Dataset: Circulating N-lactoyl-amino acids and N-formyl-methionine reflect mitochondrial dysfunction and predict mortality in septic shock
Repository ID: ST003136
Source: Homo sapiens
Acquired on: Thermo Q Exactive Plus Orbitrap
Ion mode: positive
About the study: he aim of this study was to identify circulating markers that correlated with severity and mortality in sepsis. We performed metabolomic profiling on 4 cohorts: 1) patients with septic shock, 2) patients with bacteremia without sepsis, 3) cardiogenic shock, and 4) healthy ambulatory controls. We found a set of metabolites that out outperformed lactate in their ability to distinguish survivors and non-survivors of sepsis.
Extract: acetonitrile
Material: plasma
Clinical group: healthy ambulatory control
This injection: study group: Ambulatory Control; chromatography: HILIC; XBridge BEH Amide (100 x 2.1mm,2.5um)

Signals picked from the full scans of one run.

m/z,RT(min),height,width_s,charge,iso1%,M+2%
419.177,6.90,2.5e5,12,-,-,-
343.216,6.90,1.4e5,7,-,-,-
375.188,6.90,1.4e5,5,-,-,-
215.016,6.90,1.3e5,17,-,-,-
351.213,6.90,1.2e5,6,-,-,-
351.188,6.90,1.2e5,6,-,-,-
198.037,6.90,1.0e5,17,-,-,-
357.233,6.90,1.0e5,5,-,-,-
73.076,6.90,9.5e4,334,-,-,-
338.065,6.90,9.1e4,18,-,-,-
408.180,6.90,7.7e4,14,-,-,-
170.085,6.90,7.0e4,13,-,-,-
390.982,6.90,6.9e4,24,-,-,-
211.069,6.90,6.9e4,18,-,-,-
727.029,6.90,6.1e4,12,-,-,-
227.064,6.90,5.5e4,17,-,-,-
161.038,6.90,4.5e4,5,-,-,-
225.207,6.90,4.3e4,23,-,-,-
698.030,6.90,4.3e4,15,-,-,-
363.036,6.90,4.2e4,12,-,-,-
177.087,6.92,6.0e5,47,-,-,-
347.018,6.92,4.4e5,16,-,-,-
171.076,6.92,1.5e5,29,-,-,-
133.061,6.92,9.4e4,73,-,-,-
457.011,6.92,7.4e4,13,-,-,-
324.149,6.92,5.6e4,23,-,-,-
261.077,6.92,5.5e4,60,-,-,-
368.002,6.92,5.2e4,71,-,-,-
239.106,6.92,4.7e4,21,-,-,-
412.964,6.92,4.0e4,13,-,-,-
176.103,6.94,4.7e5,26,-,-,-
342.189,6.94,4.2e5,6,-,-,-
74.097,6.94,2.7e5,74,-,-,-
125.071,6.94,1.9e5,87,-,-,-
257.074,6.94,1.8e5,16,-,-,-
173.129,6.94,1.8e5,12,-,-,-
396.990,6.94,1.7e5,16,-,-,-
188.176,6.94,1.1e5,54,-,-,-
171.090,6.94,1.0e5,35,-,-,-
129.102,6.94,8.8e4,10,-,-,-
81.045,6.94,8.3e4,124,-,-,-
450.158,6.94,8.0e4,5,-,-,-
104.107,6.94,7.7e4,49,-,-,-
318.130,6.94,6.8e4,30,-,-,-
478.992,6.94,6.5e4,16,-,-,-
109.076,6.94,6.0e4,45,-,-,-
365.105,6.94,4.3e4,17,-,-,-
263.038,6.94,4.0e4,41,-,-,-
359.043,6.96,3.3e5,18,1,10,-
300.167,6.96,2.8e5,7,-,-,-
232.140,6.96,1.2e5,7,-,-,-
370.999,6.96,1.1e5,21,-,-,-
277.139,6.96,1.1e5,8,-,-,-
430.162,6.96,1.0e5,64,-,-,-
522.203,6.96,1.0e5,7,-,-,-
281.049,6.96,7.9e4,64,-,-,-
263.056,6.96,6.8e4,67,-,-,-
283.160,6.96,6.6e4,7,-,-,-
175.108,6.96,5.8e4,16,-,-,-
289.072,6.96,5.8e4,68,-,-,-
403.008,6.96,5.4e4,15,-,-,-
174.088,6.96,5.0e4,32,-,-,-
223.045,6.96,5.0e4,16,-,-,-
333.106,6.96,4.5e4,6,-,-,-
377.146,6.96,4.3e4,15,-,-,-
436.984,6.96,4.0e4,11,-,-,-
331.148,6.98,4.5e5,10,1,10,-
367.991,6.98,1.8e5,19,-,-,-
347.122,6.98,1.8e5,10,1,12,-
317.132,6.98,1.4e5,7,-,-,-
353.142,6.98,1.4e5,9,-,-,-
527.158,6.98,1.3e5,6,1,21,-
381.026,6.98,1.3e5,16,-,-,-
323.152,6.98,1.1e5,7,-,-,-
320.035,6.98,6.9e4,14,-,-,-
126.103,6.98,6.5e4,48,-,-,-
156.070,6.98,5.4e4,15,-,-,-
330.098,6.98,4.3e4,31,-,-,-
218.150,6.98,4.3e4,9,-,-,-
334.137,6.98,4.2e4,20,-,-,-
239.139,7.00,1.4e5,7,-,-,-
332.193,7.00,1.2e5,6,-,-,-
288.088,7.00,4.8e4,68,-,-,-
166.107,7.00,4.0e4,7,-,-,-
170.100,7.02,7.2e4,25,-,-,-
336.009,7.02,4.5e4,15,-,-,-
255.047,7.02,4.3e4,10,-,-,-
151.048,7.02,4.0e4,39,-,-,-
291.155,7.04,6.0e5,6,1,13,-
297.175,7.04,4.4e5,6,-,-,-
169.058,7.04,3.3e5,39,-,-,-
314.182,7.04,2.2e5,6,-,-,-
359.125,7.04,2.0e5,65,-,-,-
247.140,7.04,1.9e5,6,-,-,-
178.059,7.04,1.7e5,41,-,-,-
255.134,7.04,1.4e5,7,-,-,-
219.134,7.04,1.4e5,7,-,-,-
198.085,7.04,1.3e5,28,-,-,-
84.081,7.04,1.2e5,9,-,-,-
157.074,7.04,1.1e5,29,-,-,-
172.097,7.04,8.1e4,68,-,-,-
96.068,7.04,5.9e4,35,-,-,-
501.199,7.04,5.5e4,47,-,-,-
386.124,7.04,5.5e4,71,-,-,-
273.145,7.04,5.1e4,7,-,-,-
103.050,7.04,4.5e4,54,-,-,-
260.074,7.04,4.4e4,20,-,-,-
284.995,7.06,3.2e5,23,-,-,-
214.059,7.06,7.7e4,28,-,-,-
170.085,7.06,6.8e4,37,-,-,-
571.069,7.06,5.6e4,11,-,-,-
593.051,7.06,5.1e4,11,-,-,-
346.970,7.06,4.6e4,13,-,-,-
82.052,7.06,4.3e4,38,-,-,-
189.123,7.06,4.1e4,13,-,-,-
278.987,7.08,8.5e5,14,1,5,11
306.977,7.08,1.4e5,24,-,-,-
300.969,7.08,4.4e4,20,-,-,-
305.146,7.14,4.3e4,6,-,-,-
233.150,7.16,7.2e5,5,1,11,-
204.134,7.16,3.0e5,11,1,10,-
226.116,7.16,2.7e5,10,1,9,-
225.124,7.16,2.6e5,6,1,9,9
242.090,7.16,1.4e5,13,-,-,-
185.032,7.16,1.3e5,41,-,-,-
375.099,7.16,7.3e4,64,-,-,-
155.043,7.16,7.1e4,59,-,-,-
446.136,7.16,4.4e4,58,-,-,-
302.135,7.21,9.1e5,13,1,14,-
196.010,7.21,9.8e4,28,-,-,-
254.976,7.21,4.1e4,58,-,-,-
298.138,7.25,9.4e4,8,-,-,-
370.074,7.25,7.6e4,17,-,-,-
314.111,7.25,5.0e4,9,-,-,-
251.160,7.25,4.1e4,6,-,-,-
87.046,7.27,4.4e4,75,-,-,-
290.171,7.29,2.3e5,6,1,15,-
315.070,7.29,1.6e5,24,-,-,-
206.055,7.29,1.3e5,15,-,-,-
262.051,7.29,7.0e4,15,-,-,-
318.177,7.29,6.4e4,6,-,-,-
156.071,7.29,4.4e4,46,-,-,-
232.141,7.31,7.4e4,9,-,-,-
132.077,7.31,5.4e4,34,-,-,-
263.160,7.36,7.8e4,10,-,-,-
427.095,7.36,6.0e4,19,-,-,-
279.155,7.38,1.8e5,14,-,-,-
290.146,7.38,1.1e5,10,-,-,-
218.125,7.38,5.6e4,18,-,-,-
259.140,7.38,4.5e4,22,-,-,-
201.098,7.38,4.0e4,14,-,-,-
272.172,7.42,5.0e4,12,-,-,-
184.108,7.44,1.2e5,14,-,-,-
250.892,7.44,4.3e4,65,-,-,-
276.156,7.46,3.2e5,8,1,13,-
262.140,7.46,1.0e5,10,-,-,-
168.946,7.49,1.2e5,66,-,-,-
203.053,7.53,4.4e4,54,-,-,-
188.116,7.55,1.6e5,6,-,-,-
375.224,7.55,1.0e5,6,-,-,-
172.108,7.55,9.0e4,12,-,-,-
204.148,7.57,3.4e5,12,-,-,-
236.998,7.57,1.5e5,68,-,-,-
158.129,7.57,1.2e5,12,-,-,-
234.918,7.57,8.9e4,66,-,-,-
164.074,7.57,7.1e4,14,-,-,-
244.166,7.57,6.3e4,12,-,-,-
71.060,7.57,5.8e4,12,-,-,-
70.065,7.59,6.7e4,14,-,-,-
226.905,7.59,4.2e4,53,-,-,-
142.939,7.63,8.3e4,70,-,-,-
345.156,7.63,4.4e4,9,-,-,-
88.076,7.66,4.7e5,79,-,-,-
144.928,7.66,4.1e5,58,-,-,-
399.145,7.66,2.4e5,17,1,18,-
239.002,7.66,9.8e4,63,-,-,-
164.921,7.66,9.2e4,66,-,-,-
361.020,7.66,7.0e4,51,-,-,-
242.642,7.66,6.9e4,6,-,-,-
78.956,7.66,5.7e4,65,-,-,-
160.902,7.68,5.4e4,56,-,-,-
233.150,7.74,4.1e4,12,-,-,-
186.912,7.77,1.2e5,54,-,-,-
188.140,7.81,7.4e5,9,-,-,-
214.032,7.81,6.4e4,63,-,-,-
279.686,7.81,5.1e4,17,-,-,-
202.886,7.81,4.0e4,44,-,-,-
174.124,7.85,3.6e5,14,-,-,-
258.980,7.85,5.9e4,67,-,-,-
184.920,7.85,5.3e4,65,-,-,-
228.146,7.85,4.3e4,12,-,-,-
226.988,7.85,4.1e4,64,-,-,-
284.889,7.85,4.0e4,39,-,-,-
221.150,7.90,1.9e5,8,1,8,-
289.151,7.90,8.7e4,10,-,-,-
130.086,7.92,1.8e5,72,-,-,-
293.171,7.92,6.0e4,6,-,-,-
142.948,7.94,6.1e5,39,-,-,-
164.930,7.94,4.3e5,46,-,-,-
220.926,7.94,1.5e5,31,-,-,-
